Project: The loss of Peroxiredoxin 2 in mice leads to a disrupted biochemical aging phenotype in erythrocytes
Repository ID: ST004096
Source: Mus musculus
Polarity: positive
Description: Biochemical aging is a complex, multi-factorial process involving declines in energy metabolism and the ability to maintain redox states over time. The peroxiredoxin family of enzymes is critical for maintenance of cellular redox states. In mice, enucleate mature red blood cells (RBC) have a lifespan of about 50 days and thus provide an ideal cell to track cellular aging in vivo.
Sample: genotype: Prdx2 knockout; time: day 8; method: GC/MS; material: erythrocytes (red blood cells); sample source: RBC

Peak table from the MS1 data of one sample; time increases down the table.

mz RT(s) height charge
148.1 528 1.1e5 -
140.3 528 5.9e4 -
133.1 529 9.4e4 -
72.2 529 2.1e5 -
156.2 529 2.0e5 -
218.0 529 7.1e4 -
84.1 529 1.6e5 -
146.0 529 1.2e5 -
244.9 529 1.1e5 -
230.1 529 1.1e5 1
129.0 529 8.9e4 -
130.9 529 7.0e4 -
115.2 529 6.8e4 -
56.2 529 6.5e4 -
157.1 529 6.4e4 -
114.4 529 5.7e4 -
149.1 530 9.3e4 -
77.0 530 1.4e5 -
96.0 531 6.1e4 -
299.2 531 7.0e4 -
257.2 531 1.2e5 1
209.2 532 1.0e5 1
206.3 532 8.7e4 -
216.2 532 7.0e4 -
113.9 532 6.0e4 -
188.2 532 1.1e5 -
59.2 532 5.8e4 -
281.2 533 1.2e5 -
146.2 533 8.0e4 -
71.9 533 7.0e4 -
133.1 534 8.7e4 -
283.2 534 5.9e4 -
149.1 534 8.1e4 -
282.2 534 8.1e4 -
221.1 534 7.0e4 -
355.2 535 5.7e4 -
147.9 537 6.8e4 -
96.0 538 8.2e4 -
206.6 538 1.5e5 -
188.2 538 6.5e4 -
191.1 540 8.4e4 -
76.2 540 9.4e4 -
209.3 541 7.1e4 -
281.0 541 5.9e4 -
193.1 541 5.8e4 -
192.1 542 7.6e4 -
146.4 542 6.3e4 -
96.1 543 7.1e4 -
72.4 544 1.1e5 -
257.2 544 8.3e4 -
209.1 544 8.0e4 -
74.2 544 8.2e4 -
117.1 544 7.6e4 -
191.0 545 6.5e4 -
133.1 545 6.1e4 -
450.2 545 5.9e4 -
299.2 545 1.4e5 1
189.1 547 6.7e4 -
115.1 547 6.0e4 -
206.5 547 1.3e5 -
66.0 547 6.5e4 -
116.2 549 7.3e4 -
282.3 549 5.8e4 -
281.1 550 1.1e5 -
204.4 550 6.0e4 -
133.0 550 9.8e4 -
193.2 550 5.8e4 -
299.2 551 7.5e4 1
281.1 552 1.0e5 -
96.1 552 5.8e4 -
72.8 553 2.4e5 -
206.6 553 2.0e5 -
74.1 555 8.1e4 -
148.4 555 7.6e4 -
76.3 555 7.2e4 -
190.9 556 8.0e4 -
132.8 556 5.8e4 -
79.1 557 1.1e5 -
119.1 558 2.1e5 -
89.7 558 1.9e5 -
77.1 558 1.9e5 -
65.2 558 1.5e5 -
132.1 558 6.4e4 -
66.2 558 5.8e4 -
90.2 558 2.4e5 -
57.1 558 2.4e5 -
78.1 558 2.2e5 -
55.2 558 2.0e5 -
71.2 558 1.6e5 -
104.1 558 1.5e5 -
117.2 558 1.3e5 -
103.2 558 1.2e5 -
88.8 558 6.2e4 -
106.0 558 5.9e4 -
56.1 558 7.8e4 -
193.1 558 6.1e4 -
148.2 559 1.1e5 -
96.0 559 8.0e4 -
132.7 559 6.1e4 -
130.9 560 7.7e4 -
206.3 560 7.2e4 -
105.2 561 8.0e4 -
174.9 561 6.7e4 -
145.2 561 2.4e5 -
165.1 561 2.4e5 -
205.2 561 1.8e5 -
55.1 561 1.7e5 -
77.0 561 1.7e5 -
91.2 561 1.1e5 -
69.0 561 1.1e5 -
128.1 561 1.0e5 -
233.2 561 9.7e4 -
163.2 561 8.9e4 -
179.2 561 8.8e4 -
193.1 561 8.1e4 -
129.1 561 7.6e4 -
116.0 561 7.3e4 -
133.4 561 7.1e4 -
93.0 561 5.8e4 -
261.2 561 2.5e5 -
276.1 561 1.8e5 -
275.3 561 1.8e5 -
189.2 561 1.4e5 -
161.3 561 1.2e5 -
133.0 561 1.2e5 1
219.3 561 9.9e4 -
191.1 561 9.9e4 -
115.1 561 9.8e4 -
56.4 561 9.4e4 -
262.2 561 8.9e4 1
121.2 561 8.2e4 -
141.2 561 8.1e4 -
220.2 561 7.8e4 -
209.2 561 7.4e4 -
204.5 561 7.1e4 -
142.2 561 6.7e4 -
149.1 561 6.4e4 -
130.1 561 6.2e4 -
166.1 561 6.2e4 -
119.0 561 6.1e4 -
66.9 561 5.9e4 -
177.2 561 5.8e4 -
218.4 561 5.7e4 -
131.3 561 1.1e5 -
190.3 561 6.9e4 -
79.2 561 6.2e4 -
71.9 562 8.6e4 -
205.6 562 7.0e4 -
148.9 563 7.0e4 -
206.7 563 1.9e5 -
96.1 563 6.4e4 -
188.2 565 7.1e4 -
206.2 565 6.9e4 -
319.2 565 6.0e4 -
102.2 565 8.7e4 -
299.2 565 8.1e4 -
155.0 565 7.4e4 -
128.2 565 5.9e4 -
258.1 565 5.7e4 -
230.1 565 9.6e4 1
74.1 565 9.4e4 -
209.2 565 8.8e4 -
130.4 565 6.4e4 -
71.3 565 6.0e4 -
56.2 566 6.8e4 -
149.2 566 6.2e4 -
260.2 567 2.7e5 1
54.9 567 8.1e4 -
217.1 568 1.7e5 1
72.6 568 1.5e5 -
128.1 568 1.5e5 -
115.1 568 9.1e4 -
74.2 568 8.2e4 -
146.2 568 5.9e4 -
299.0 568 5.7e4 -
206.5 569 9.2e4 -
227.2 569 6.8e4 -
281.1 570 1.3e5 -
129.2 570 1.1e5 -
66.2 570 6.1e4 -
299.2 570 1.6e5 1
243.2 570 6.2e4 -
132.8 570 8.1e4 -
131.2 570 6.1e4 -
227.2 571 6.7e4 -
206.1 573 7.6e4 -
55.2 573 5.9e4 -
345.1 573 6.5e4 -
211.2 573 2.5e5 -
146.0 573 2.3e5 -
202.2 573 2.0e5 -
217.2 573 1.8e5 -
129.1 573 1.7e5 -
100.1 573 1.4e5 -
212.2 573 1.3e5 -
329.3 573 1.3e5 -
304.0 573 1.3e5 -
201.2 573 1.1e5 -
145.3 573 1.1e5 -
223.9 573 7.4e4 -
187.1 573 6.7e4 -
139.1 574 2.4e5 1
319.2 574 2.3e5 1
133.0 574 2.0e5 1
59.1 574 1.7e5 -
301.2 574 1.7e5 -
200.3 574 1.6e5 -
190.1 574 1.6e5 -
304.3 574 1.5e5 -
345.4 574 1.4e5 -
157.1 574 1.4e5 -
215.1 574 1.3e5 -
214.2 574 1.3e5 -
130.1 574 1.2e5 -
154.3 574 1.1e5 -
344.3 574 1.0e5 -
113.2 574 9.6e4 -
189.2 574 9.4e4 -
224.9 574 9.4e4 -
114.3 574 8.6e4 -
112.3 574 8.0e4 -
158.1 574 7.9e4 -
115.2 574 7.9e4 -
132.0 574 7.6e4 -
213.2 574 7.5e4 -
191.1 574 7.0e4 -
119.1 574 7.0e4 -
84.1 574 6.9e4 -
173.0 574 6.3e4 -
315.5 574 5.8e4 -
77.0 574 1.7e5 -
218.2 574 1.6e5 -
76.1 574 9.0e4 -
116.4 574 7.6e4 -
144.3 574 7.0e4 -
153.4 574 6.0e4 -
202.7 574 1.8e5 -
281.2 575 1.0e5 -
98.2 575 5.7e4 -
75.3 576 8.5e4 -
146.1 576 5.7e4 -
280.7 576 5.7e4 -
76.7 578 9.4e4 -
221.1 580 6.1e4 -
206.7 581 2.2e5 -
191.2 581 6.1e4 -
190.7 581 7.1e4 -
75.9 582 8.4e4 -
226.6 583 1.7e5 -
157.1 583 1.0e5 -
87.2 583 9.7e4 -
93.4 583 7.8e4 -
285.1 583 7.7e4 -
173.2 583 5.9e4 -
187.2 583 2.7e5 1
53.1 583 2.7e5 -
99.1 583 2.6e5 -
127.2 583 2.5e5 -
286.3 583 2.4e5 -
267.8 583 2.0e5 -
89.1 583 2.0e5 -
171.1 583 2.0e5 -
200.5 583 1.8e5 -
110.9 583 1.8e5 -
101.0 583 1.7e5 -
86.1 583 1.3e5 -
241.3 583 1.1e5 -
213.2 583 1.1e5 -
153.3 583 1.1e5 -
109.0 583 1.0e5 -
112.2 583 9.8e4 -
104.4 583 9.7e4 -
215.3 583 9.2e4 -
82.1 583 8.8e4 -
126.4 583 8.6e4 -
100.1 583 8.6e4 -
140.4 583 8.1e4 -
91.2 583 8.1e4 -
125.5 583 7.7e4 -
90.4 583 7.0e4 -
121.0 583 6.4e4 -
195.1 583 6.3e4 -
84.1 583 2.4e5 -
85.2 583 2.1e5 -
79.1 583 1.9e5 -
114.4 583 1.6e5 -
96.2 583 1.6e5 -
68.1 583 1.6e5 -
257.1 583 1.3e5 1
93.0 583 1.1e5 -
186.2 583 1.1e5 -
60.1 583 1.1e5 -
226.0 583 9.7e4 -
242.4 583 8.9e4 -
142.2 583 8.9e4 -
88.2 583 8.6e4 -
287.2 583 8.4e4 -
94.1 583 8.3e4 -
156.5 583 8.0e4 -
191.1 583 7.3e4 -
172.2 583 6.8e4 -
123.1 583 6.8e4 -
124.9 583 6.6e4 -
135.2 583 6.4e4 -
263.9 583 5.8e4 -
80.4 583 9.1e4 -
66.2 583 6.6e4 -
208.1 584 1.8e5 -
298.0 584 8.7e4 -
370.1 584 1.3e5 1
387.2 584 1.3e5 -
148.1 584 1.0e5 -
218.2 584 8.9e4 -
241.1 584 8.7e4 -
206.4 584 8.4e4 -
445.4 584 7.7e4 1
314.2 584 7.3e4 -
388.3 584 7.1e4 -
217.2 584 5.9e4 -
315.2 584 2.2e5 1
211.1 584 1.3e5 -
341.1 584 1.0e5 1
328.3 584 9.6e4 1
149.1 584 8.6e4 -
225.0 584 7.3e4 -
283.1 584 5.9e4 -
256.3 584 5.8e4 -
100.2 584 5.8e4 -
103.1 585 1.1e5 -
373.2 585 7.2e4 -
78.0 585 6.6e4 -
128.8 588 8.4e4 -
300.1 588 1.2e5 -
206.4 588 1.1e5 -
355.3 588 6.3e4 1
146.7 589 2.2e5 -
72.1 589 1.0e5 -
132.4 589 9.2e4 -
221.2 589 7.8e4 -
281.1 589 9.9e4 -
252.3 589 8.7e4 -
91.1 589 5.9e4 -
191.1 590 1.0e5 -
202.9 590 5.8e4 -
331.1 590 2.7e5 1
254.1 590 2.3e5 -
255.1 590 9.2e4 -
195.2 590 7.5e4 -
269.1 590 7.4e4 -
245.2 590 2.7e5 1
74.1 590 2.3e5 -
149.1 590 1.2e5 -
118.8 590 8.2e4 -
347.1 590 7.1e4 -
142.1 590 6.0e4 -
120.0 590 5.8e4 -
131.1 590 1.5e5 -
128.2 590 1.4e5 -
154.6 590 1.2e5 -
203.3 590 1.1e5 -
145.2 590 1.1e5 -
146.0 590 1.1e5 -
126.1 590 9.7e4 -
76.1 590 8.8e4 -
114.2 590 8.5e4 -
229.2 590 7.2e4 -
56.1 590 7.1e4 -
59.1 590 6.5e4 -
115.1 590 6.2e4 -
116.2 590 6.0e4 -
211.2 590 5.9e4 -
133.0 591 1.6e5 -
129.1 591 1.2e5 -
301.2 591 9.8e4 1
128.0 591 9.8e4 -
154.2 591 9.8e4 -
217.1 591 7.4e4 -
227.2 591 6.6e4 -
218.2 591 5.9e4 -
387.2 591 1.1e5 1
281.0 591 9.5e4 -
130.7 591 7.0e4 -
298.3 591 6.1e4 -
314.2 591 6.0e4 -
127.1 591 5.9e4 -
314.8 591 2.6e5 -
443.1 592 6.9e4 -
313.8 592 6.1e4 -
129.3 592 6.5e4 -
225.1 592 7.9e4 -
206.0 594 6.7e4 -
66.1 594 6.1e4 -
281.1 594 1.2e5 -
221.2 594 5.7e4 -
146.8 595 1.9e5 -
208.1 595 1.8e5 -
96.1 596 1.1e5 -
191.1 596 8.3e4 -
76.3 598 5.8e4 -
193.2 598 7.4e4 -
